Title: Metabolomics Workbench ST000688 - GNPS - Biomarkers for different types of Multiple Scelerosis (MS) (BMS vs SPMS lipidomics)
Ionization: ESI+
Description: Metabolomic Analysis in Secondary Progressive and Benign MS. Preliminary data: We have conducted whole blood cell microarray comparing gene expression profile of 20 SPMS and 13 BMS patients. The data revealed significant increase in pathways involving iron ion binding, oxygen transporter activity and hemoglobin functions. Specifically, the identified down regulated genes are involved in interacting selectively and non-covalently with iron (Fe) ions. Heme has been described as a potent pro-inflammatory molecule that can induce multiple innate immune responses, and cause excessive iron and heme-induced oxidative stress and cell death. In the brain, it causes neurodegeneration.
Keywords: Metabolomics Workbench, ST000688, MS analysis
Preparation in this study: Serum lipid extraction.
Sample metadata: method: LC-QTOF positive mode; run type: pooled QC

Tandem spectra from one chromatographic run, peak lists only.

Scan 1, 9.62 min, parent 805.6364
491.4076 : 2
493.4240 : 5
495.4427 : 2
517.4266 : 2
519.4384 : 4
545.4562 : 3
549.3849 : 2
573.4860 : 3
577.5167 : 2
599.5018 : 3
622.4803 : 3
745.5071 : 3
746.4815 : 4
805.6277 : 100

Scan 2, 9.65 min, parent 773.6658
184.0736 : 5
261.2207 : 5
285.2440 : 2
317.2491 : 3
493.4242 : 2
495.4396 : 11
517.4246 : 8
545.4578 : 5
573.4891 : 7
575.5060 : 1
601.5204 : 2
687.5767 : 1
755.6532 : 11
773.6633 : 100

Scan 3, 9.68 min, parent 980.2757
221.0827 : 4
281.0504 : 8
341.0172 : 4
355.0678 : 9
415.0360 : 3
429.0871 : 11
503.1079 : 11
621.4791 : 5
647.4996 : 4
822.6663 : 8
898.7001 : 7
922.6911 : 5
963.2471 : 2
980.2773 : 100

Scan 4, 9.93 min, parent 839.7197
261.2208 : 7
262.2543 : 7
545.4537 : 7
561.4840 : 6
563.4999 : 7
567.4333 : 7
573.4847 : 10
585.4896 : 8
597.4827 : 12
599.5019 : 12
762.4999 : 8
774.5381 : 8
821.7007 : 16
823.6700 : 100

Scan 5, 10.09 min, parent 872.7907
549.4861 : 27
550.4907 : 73
551.4933 : 70
573.4840 : 61
574.4904 : 32
575.5001 : 92
576.5056 : 52
577.5108 : 55
578.5222 : 22
579.5247 : 20
598.4900 : 42
599.4962 : 78
601.5146 : 50
855.7354 : 100

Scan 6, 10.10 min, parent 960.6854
309.2769 : 1
311.2927 : 2
622.4818 : 1
673.5016 : 2
826.6949 : 3
859.7424 : 1
875.7078 : 26
878.7241 : 1
902.7254 : 65
942.8555 : 2
943.7738 : 4
943.8010 : 5
953.7442 : 18
960.6850 : 100

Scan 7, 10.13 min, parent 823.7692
522.4576 : 27
523.4639 : 52
524.4716 : 79
525.4776 : 82
526.4811 : 59
548.4761 : 40
549.4786 : 100
550.4822 : 94
551.4941 : 28
552.4982 : 27
576.5071 : 33
577.5098 : 74
578.5142 : 78
606.5423 : 13

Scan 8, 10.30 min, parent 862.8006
561.4859 : 28
562.4897 : 45
563.4960 : 100
564.5048 : 76
565.5084 : 89
575.4991 : 28
576.5043 : 33
577.5086 : 41
588.5046 : 39
589.5088 : 52
601.5165 : 20
602.5204 : 43
603.5242 : 69
845.7489 : 26

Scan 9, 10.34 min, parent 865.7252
237.2213 : 1
239.2370 : 2
265.2527 : 2
313.2748 : 1
339.2892 : 1
547.4697 : 1
549.4868 : 16
551.5024 : 12
575.5021 : 18
577.5176 : 14
583.5260 : 1
603.5349 : 9
608.5388 : 1
865.7316 : 100

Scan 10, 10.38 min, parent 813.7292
184.0721 : 61
185.0735 : 2
245.2252 : 1
501.4648 : 4
538.4965 : 2
539.4933 : 4
540.4938 : 3
553.5046 : 1
554.5106 : 2
566.5163 : 2
575.4903 : 2
795.6637 : 1
811.0482 : 2
813.7257 : 100

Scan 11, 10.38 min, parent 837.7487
537.4858 : 51
538.4889 : 93
549.4872 : 10
550.4893 : 19
551.5018 : 4
552.5029 : 5
563.5014 : 43
564.5060 : 100
566.5220 : 9
577.5170 : 29
578.5213 : 67
591.5345 : 6
592.5358 : 13
820.7462 : 4

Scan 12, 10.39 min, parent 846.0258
537.4881 : 52
538.4895 : 89
547.4739 : 57
549.4830 : 76
550.4872 : 36
563.5035 : 61
564.5026 : 74
573.4882 : 93
575.5066 : 100
577.5150 : 71
578.5144 : 48
588.5891 : 47
589.6042 : 40
601.5139 : 46

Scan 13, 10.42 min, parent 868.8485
236.2360 : 3
262.2515 : 9
264.2677 : 11
392.3874 : 1
545.4968 : 1
584.5758 : 1
586.4879 : 1
586.5905 : 9
601.5181 : 1
612.6051 : 10
614.6232 : 5
857.7640 : 2
866.0330 : 1
868.8449 : 100

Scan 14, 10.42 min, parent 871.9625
262.2526 : 31
263.2531 : 17
264.2656 : 37
265.2691 : 16
551.4984 : 21
573.4879 : 43
575.5011 : 100
577.5173 : 24
589.5195 : 17
599.5029 : 79
601.5161 : 42
612.6082 : 22
855.7396 : 24
868.7459 : 66

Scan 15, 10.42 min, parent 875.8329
263.2368 : 7
265.2523 : 4
574.4899 : 4
575.5020 : 63
576.5054 : 87
577.5165 : 63
578.5203 : 83
601.5179 : 66
602.5212 : 100
603.5333 : 9
604.5352 : 19
840.7512 : 6
858.7631 : 34
872.9706 : 5

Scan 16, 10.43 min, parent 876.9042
263.2367 : 4
575.5031 : 34
576.5067 : 87
577.5110 : 100
578.5214 : 82
579.5250 : 80
601.5195 : 28
602.5225 : 88
603.5256 : 98
604.5371 : 9
605.5406 : 11
841.7536 : 5
859.7669 : 29
873.9657 : 4

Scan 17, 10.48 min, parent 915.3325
601.5172 : 6
602.5223 : 9
610.8721 : 33
611.8787 : 36
612.8836 : 21
613.8886 : 8
615.5334 : 7
616.5374 : 12
617.5521 : 6
618.5526 : 10
635.6520 : 5
897.8796 : 8
898.7938 : 6
915.3344 : 100

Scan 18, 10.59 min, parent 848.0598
548.4760 : 4
549.4870 : 57
550.4927 : 9
551.4994 : 30
563.4838 : 7
565.5125 : 5
565.5231 : 5
574.4962 : 9
575.5012 : 100
576.5051 : 7
577.5201 : 35
591.5374 : 10
602.5320 : 6
603.5320 : 24

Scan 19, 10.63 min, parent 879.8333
576.5045 : 7
577.5125 : 24
578.5193 : 57
579.5249 : 100
580.5280 : 79
581.5400 : 12
582.5422 : 10
603.5323 : 5
604.5375 : 30
605.5404 : 62
606.5436 : 55
608.5579 : 2
862.7845 : 6
870.7547 : 3

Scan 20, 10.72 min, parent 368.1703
88.1134 : 62
135.1146 : 73
147.1143 : 100
161.1291 : 70
175.1445 : 52
215.1800 : 49
233.2238 : 63
243.2087 : 57
247.2393 : 46
257.2230 : 42
259.2384 : 52
273.2558 : 52
287.2722 : 53
313.2903 : 53

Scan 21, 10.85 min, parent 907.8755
577.5162 : 31
578.5201 : 56
579.5219 : 4
603.5300 : 17
604.5345 : 32
605.5411 : 75
606.5471 : 80
607.5567 : 95
608.5623 : 100
609.5698 : 11
610.5742 : 8
633.5765 : 24
634.5825 : 48
890.8117 : 5

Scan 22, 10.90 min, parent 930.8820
573.4854 : 6
575.5007 : 6
579.5333 : 13
601.5175 : 40
603.5327 : 44
605.5481 : 16
607.5643 : 13
629.5486 : 45
631.5646 : 100
633.5794 : 47
635.5955 : 6
657.5798 : 14
659.5971 : 4
913.8197 : 16

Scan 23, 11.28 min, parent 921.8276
564.4977 : 1
649.6058 : 1
650.6030 : 1
861.8163 : 1
913.8103 : 2
921.8223 : 100

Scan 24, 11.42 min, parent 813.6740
184.0722 : 30
185.0746 : 1
753.4561 : 1
795.8297 : 1
796.8193 : 1
811.0551 : 1
813.6833 : 100

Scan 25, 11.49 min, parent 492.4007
88.1126 : 4
102.1280 : 100
128.9505 : 2
149.0249 : 3
251.0438 : 3
307.1074 : 4
344.0126 : 3
363.1704 : 3
369.0099 : 4
419.2401 : 8
474.8859 : 2
475.2966 : 10
475.5197 : 2
492.4050 : 36

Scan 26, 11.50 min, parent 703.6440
124.9993 : 2
184.0723 : 100
334.2105 : 2
335.2151 : 12
523.8978 : 4
563.4410 : 2
643.4340 : 3
685.5629 : 5
701.2767 : 2
701.3256 : 4

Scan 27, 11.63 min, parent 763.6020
184.0722 : 16
185.0747 : 3
186.0766 : 1
575.5032 : 1
703.5543 : 1
703.6595 : 2
703.7533 : 2
703.8082 : 1
703.9132 : 1
745.5043 : 2
745.5482 : 1
746.4807 : 2
761.1234 : 3
763.6002 : 100

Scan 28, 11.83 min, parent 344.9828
104.9931 : 29
155.0301 : 14
173.0390 : 6
180.9785 : 7
229.1049 : 11
262.9799 : 84
284.8758 : 4
285.1666 : 100
303.1748 : 11
328.0774 : 24
328.0956 : 7
328.2005 : 5
328.2076 : 9
344.9852 : 72
